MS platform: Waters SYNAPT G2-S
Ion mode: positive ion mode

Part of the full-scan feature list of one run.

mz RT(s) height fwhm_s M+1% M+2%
144.992 34 1.5e4 17 - -
156.077 38 1.8e4 24 - -
109.076 38 1.7e4 21 - -
110.071 38 1.5e4 12 - -
144.103 43 6.6e6 14 - -
166.084 43 4.9e5 21 - -
182.058 43 2.8e5 21 - -
130.086 43 1.1e4 29 - -
114.066 46 7.2e4 24 - -
160.097 46 6.9e4 12 7 -
132.077 46 3.3e4 12 - -
141.066 46 1.9e4 12 7 -
138.055 46 1.7e4 12 - -
236.998 46 1.6e4 21 - -
229.118 46 1.4e4 12 16 -
150.077 46 1.2e4 12 - -
100.076 46 6.2e3 17 - -
171.077 46 5.7e3 12 - -
212.102 46 5.4e3 21 - -
217.154 46 4.4e3 24 - -
142.086 46 3.5e3 24 - -
203.052 46 1.4e3 29 - -
290.145 46 1.4e3 21 - -
173.092 46 1.2e3 24 - -
366.111 51 8.1e4 17 - -
211.071 51 3.3e4 14 - -
169.036 51 1.8e4 17 9 -
152.032 51 1.2e4 14 - -
130.050 51 7.8e3 17 - -
152.071 51 7.6e3 17 - -
165.066 51 7.5e3 17 - -
158.118 51 3.8e3 17 - -
137.071 51 3.0e3 17 - -
144.065 51 2.7e3 17 - -
154.061 51 2.2e3 17 - -
141.041 51 1.9e3 20 - -
278.102 51 1.6e3 14 - -
187.108 51 1.5e3 17 - -
127.050 51 1.1e3 17 - -
137.046 55 5.5e3 12 - -
